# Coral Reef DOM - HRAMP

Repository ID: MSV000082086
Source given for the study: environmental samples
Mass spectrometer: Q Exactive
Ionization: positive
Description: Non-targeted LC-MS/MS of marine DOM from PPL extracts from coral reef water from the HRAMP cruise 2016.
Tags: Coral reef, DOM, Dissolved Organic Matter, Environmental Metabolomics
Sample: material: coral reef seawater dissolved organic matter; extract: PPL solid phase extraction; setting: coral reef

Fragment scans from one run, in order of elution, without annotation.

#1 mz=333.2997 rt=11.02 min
m/z (Th)   I(rel)
85.1015    19
89.0599    100
91.0544    2
107.0704   6
133.0859   15
151.0967   61

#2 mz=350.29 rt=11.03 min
m/z (Th)   I(rel)
85.1014    16
89.0599    80
107.0704   5
133.0860   16
151.0967   100
333.2999   5

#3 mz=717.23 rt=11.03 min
m/z (Th)   I(rel)
91.0575    62
149.0451   17
167.0556   21
168.0560   4
223.0631   19
225.0432   25
226.0432   5
237.0794   100
238.0804   48
239.0970   5
268.9779   7
281.0509   6
285.0096   53
286.0097   31
299.0618   29
300.0611   33
355.0716   61
356.0716   72
359.0291   58
360.0300   51
371.0999   16
372.1014   17
374.0829   7
429.0889   19
430.0898   47
565.4257   5
606.8976   4
692.6782   5

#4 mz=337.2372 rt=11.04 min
m/z (Th)   I(rel)
79.0544    6
81.0701    12
85.0647    9
89.0598    3
93.0700    10
95.0857    15
99.0803    10
107.0856   11
109.1013   7
119.0855   3
123.1165   3
125.0962   3
131.0856   6
133.1014   4
135.0799   10
135.1163   7
137.0959   4
147.1165   6
151.1113   8
175.1119   4
179.1433   4
193.1226   7
221.1539   10
277.2160   14
305.2108   44
309.2416   15
319.2289   12
337.2367   100

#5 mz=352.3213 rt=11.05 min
m/z (Th)   I(rel)
79.0543    7
81.0702    56
83.0858    20
89.0599    8
93.0699    14
95.0857    69
97.1014    13
105.0702   6
107.0858   13
109.1014   43
111.1168   5
121.1014   12
123.1171   20
133.1014   7
135.1170   10
137.1327   9
149.1328   7
153.1276   5
161.1329   6
163.1125   7
164.1154   7
173.1329   6
296.1922   8
307.2990   8
317.2834   15
320.2304   42
335.2948   100
352.3215   25

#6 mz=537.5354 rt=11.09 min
m/z (Th)   I(rel)
281.2949   33
282.2790   100
299.3053   24
537.5345   7

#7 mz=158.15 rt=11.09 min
m/z (Th)   I(rel)
99.0806    5
102.0915   100
116.1073   2

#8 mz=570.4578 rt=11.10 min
m/z (Th)   I(rel)
85.1014    16
87.0443    3
89.0599    100
97.1011    2
117.0911   13
126.9462   2
133.0861   54
177.1125   20
221.1375   2
265.2243   2
271.2635   4
371.2289   5
379.8620   2
424.6905   3
447.3397   3
460.8107   3
553.4324   5

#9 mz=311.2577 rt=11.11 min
m/z (Th)   I(rel)
79.0545    11
81.0702    59
83.0858    25
93.0701    28
95.0857    55
97.1013    12
107.0856   24
109.1014   35
121.1013   38
123.1170   25
131.0861   7
133.1013   7
135.1170   32
137.1329   10
139.1120   10
141.1276   46
149.0964   7
149.1326   10
153.1277   46
169.1227   8
169.1593   15
183.1382   77
219.2115   7
233.2270   16
243.2114   13
251.2369   26
261.2215   25
279.2318   100

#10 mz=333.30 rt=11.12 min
m/z (Th)   I(rel)
81.0700    2
85.1014    44
89.0599    100
91.0544    3
95.0859    3
97.1013    2
107.0704   3
117.0912   7
121.1011   2
133.0862   14
135.0804   3
151.0968   40
301.2144   2

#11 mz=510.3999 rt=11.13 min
m/z (Th)   I(rel)
83.0858    2
85.1014    29
89.0599    100
97.1010    3
113.1323   2
133.0861   68
177.1125   23
205.1077   3
239.1494   4
271.2645   2
283.1752   62
311.1681   4
447.3493   2
465.3788   13
510.4054   14

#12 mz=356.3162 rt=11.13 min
m/z (Th)   I(rel)
79.0545    4
81.0701    21
83.0858    30
86.0599    5
89.0601    4
93.0699    6
95.0857    25
97.0647    6
97.1014    28
100.0758   7
107.0856   9
109.1016   7
111.1170   7
121.1010   8
123.1172   9
128.1069   6
133.0862   4
135.1169   23
153.1274   6
275.2740   22
279.2306   17
293.2841   26
309.6855   4
310.3103   100
321.2786   8
338.3395   5

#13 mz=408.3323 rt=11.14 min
m/z (Th)   I(rel)
85.1014    20
89.0599    100
97.1011    3
99.1170    3
107.0703   6
133.0860   45
151.0966   7
177.1122   10
195.1228   67
205.1075   3
223.1183   4
257.2478   5
363.3111   44

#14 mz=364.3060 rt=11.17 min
m/z (Th)   I(rel)
85.1014    28
89.0599    91
99.1171    5
107.0703   2
117.0547   5
133.0862   28
151.0967   100
161.0808   9
179.0917   21
319.2845   23
347.2788   5

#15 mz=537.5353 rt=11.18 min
m/z (Th)   I(rel)
91.0575    26
114.0735   2
167.0556   2
223.0639   15
225.0432   14
227.0224   2
268.9781   4
281.2949   33
282.2790   100
285.0093   33
286.0094   3
299.0613   14
299.3052   22
303.0194   2
355.0703   41
356.0710   5
371.1020   5
373.0811   3
537.5353   7

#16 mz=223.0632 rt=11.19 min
m/z (Th)   I(rel)
91.0576    3
93.0709    2
149.0238   3
164.0824   20
207.0334   10
209.0109   14
223.0640   100

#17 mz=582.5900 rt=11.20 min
m/z (Th)   I(rel)
281.2949   34
282.2790   100
299.3053   24
537.5356   25

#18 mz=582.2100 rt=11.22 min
m/z (Th)   I(rel)
281.2949   38
282.2790   100
299.3054   30
537.5355   30

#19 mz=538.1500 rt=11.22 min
m/z (Th)   I(rel)
281.2950   32
282.2776   100
283.2822   49
299.3054   24
300.3083   11

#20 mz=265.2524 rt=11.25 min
m/z (Th)   I(rel)
79.0544    4
81.0701    22
83.0857    27
85.0649    2
85.1012    4
93.0700    11
95.0856    30
97.0652    6
97.1013    32
107.0857   8
109.1013   21
111.0806   9
111.1168   14
121.1013   22
123.1165   7
125.0963   4
125.1321   2
135.1169   22
137.1323   4
139.1115   2
149.1327   15
151.1483   7
163.1484   7
165.1636   4
177.1636   4
191.1797   3
247.2421   36
265.2524   100

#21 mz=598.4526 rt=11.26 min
m/z (Th)   I(rel)
85.1014    28
87.0440    3
89.0598    100
117.0546   3
117.0911   6
133.0860   58
177.1122   18
205.1074   16
221.1372   4
280.0325   3
315.2887   5
358.0482   3
371.2286   11
553.4329   4
559.2357   3
598.4564   22

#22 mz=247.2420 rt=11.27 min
m/z (Th)   I(rel)
82.0163    4
86.0327    3
124.0871   100
135.1169   4
163.1486   3
187.0998   4
192.9434   4
205.1081   13
214.1624   4
247.2419   12

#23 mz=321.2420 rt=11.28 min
m/z (Th)   I(rel)
79.0545    4
81.0701    13
93.0700    8
95.0492    4
95.0856    12
97.0649    9
105.0701   7
107.0856   7
109.0649   55
109.1012   6
119.0856   9
121.1012   7
123.0804   7
131.0854   5
133.1011   6
137.0963   6
145.1012   5
147.1170   7
159.1168   4
163.1118   6
165.1275   25
173.1325   7
191.1433   6
233.1539   4
261.2214   5
265.1797   14
289.2158   30
321.2424   100

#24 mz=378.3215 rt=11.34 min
m/z (Th)   I(rel)
85.1014    27
89.0598    88
107.0701   3
117.0547   2
133.0861   25
151.0966   100
156.1385   8
157.1420   7
161.0810   11
179.0914   32
333.2998   14
361.2964   3

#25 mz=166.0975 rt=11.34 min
m/z (Th)   I(rel)
84.0445    3
121.0761   2
124.0870   100
125.0710   10
149.0711   10
166.0976   38

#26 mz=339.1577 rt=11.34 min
m/z (Th)   I(rel)
83.0854    3
95.0858    4
107.0715   3
109.1012   5
123.1166   4
142.9386   84
221.1002   3
223.8346   3
339.1572   100

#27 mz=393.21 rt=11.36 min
m/z (Th)   I(rel)
89.0421    5
116.0529   79
128.1432   3
156.1384   3
172.1155   100
204.0876   23

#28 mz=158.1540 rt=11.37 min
m/z (Th)   I(rel)
99.0804    2
102.0914   29
116.1074   1
158.1541   100

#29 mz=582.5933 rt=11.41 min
m/z (Th)   I(rel)
281.2948   38
282.2788   100
299.3053   27
537.5355   29

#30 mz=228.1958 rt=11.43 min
m/z (Th)   I(rel)
79.0545    5
81.0701    46
83.0857    40
85.0649    8
93.0700    13
95.0856    100
97.0650    7
97.1013    29
105.0699   6
107.0858   8
109.1013   71
111.0805   10
116.9518   6
118.9674   6
119.0857   18
119.9751   12
123.1168   8
133.1014   21
135.1163   7
137.0961   9
147.1171   14
149.1325   8
151.1482   16
163.9652   16
175.1483   84
193.1588   29
211.1697   11
228.1966   15

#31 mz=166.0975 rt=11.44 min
m/z (Th)   I(rel)
124.0870   100
125.0710   10
125.0821   3
149.0713   7
166.0976   39

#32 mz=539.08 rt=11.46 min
m/z (Th)   I(rel)
281.2955   8
282.2755   23
283.2825   32
299.3043   7
300.3104   8
371.1630   100

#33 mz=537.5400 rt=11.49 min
m/z (Th)   I(rel)
281.2948   30
282.2789   100
299.3050   23
537.5360   8

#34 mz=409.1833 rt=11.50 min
m/z (Th)   I(rel)
89.0421    5
116.0529   81
128.1433   3
172.1156   100
204.0877   24

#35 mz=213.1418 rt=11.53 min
m/z (Th)   I(rel)
88.0757    1
129.0480   20
131.0272   5
145.0429   25
147.0219   1
179.1003   4
195.1314   18
197.1106   8
213.1418   100

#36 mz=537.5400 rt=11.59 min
m/z (Th)   I(rel)
281.2948   32
282.2788   100
299.3051   25
537.5336   8

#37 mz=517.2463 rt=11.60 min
m/z (Th)   I(rel)
78.0243    3
161.0481   3
294.1499   5
307.1167   4
317.1260   5
322.1426   17
347.1761   21
349.1181   4
379.2001   4
387.2071   100
417.2172   15
453.1954   23
485.2203   6
517.2413   8

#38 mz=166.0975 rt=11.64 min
m/z (Th)   I(rel)
83.0605    2
84.0446    3
124.0870   100
125.0710   10
125.0822   10
148.0869   4
149.0709   4
149.0824   2
166.0975   47

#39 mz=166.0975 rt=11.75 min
m/z (Th)   I(rel)
84.0445    3
124.0870   100
125.0710   10
125.0821   10
148.0868   3
149.0709   4
166.0974   47

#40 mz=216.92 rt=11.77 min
m/z (Th)   I(rel)
80.9481    100
90.9768    34
107.9669   18

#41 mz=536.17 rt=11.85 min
m/z (Th)   I(rel)
91.0574    10
149.0449   17
167.0555   29
221.0844   3
223.0639   4
225.0430   5
239.0949   8
281.0504   12
283.0299   7
299.0611   100
344.9765   17
359.0285   8
415.0366   13
503.1074   4

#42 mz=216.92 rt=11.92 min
m/z (Th)   I(rel)
80.9481    100
90.9768    29
107.9669   16

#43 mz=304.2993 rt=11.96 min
m/z (Th)   I(rel)
82.9451    1
91.0543    37
101.0710   1
212.2374   22
304.2994   100

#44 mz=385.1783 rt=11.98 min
m/z (Th)   I(rel)
80.9480    3
107.9668   32
149.8436   3
296.7696   3
324.3232   3
385.1791   100

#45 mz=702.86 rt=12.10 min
m/z (Th)   I(rel)
90.9767    31
158.9643   47
226.9519   100
294.9380   6
362.9268   23
430.9143   5

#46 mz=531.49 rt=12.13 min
m/z (Th)   I(rel)
90.9767    17
108.0993   1
158.9644   12
162.0378   1
226.9521   11
227.9553   1
424.2589   1
463.1980   1
531.4863   100

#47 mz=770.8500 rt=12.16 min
m/z (Th)   I(rel)
90.9767    38
158.9642   48
226.9518   100
362.9268   23
430.9135   11

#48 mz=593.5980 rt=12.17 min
m/z (Th)   I(rel)
309.3260   34
310.3101   100
327.3368   23
593.5991   8

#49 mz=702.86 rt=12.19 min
m/z (Th)   I(rel)
90.9767    33
158.9643   46
226.9518   100
294.9383   4
362.9270   17
430.9144   4

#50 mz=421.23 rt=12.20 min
m/z (Th)   I(rel)
80.9481    37
90.9768    46
107.9667   2
146.9819   27
148.9360   1
155.0312   2
158.9644   25
194.0084   2
203.0438   4
216.9231   36
221.0556   10
226.9516   21
321.1436   30
421.2334   100

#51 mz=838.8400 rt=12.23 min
m/z (Th)   I(rel)
87.0442    2
90.9768    27
158.9643   43
226.9518   100
294.9388   2
362.9264   24
430.9136   23
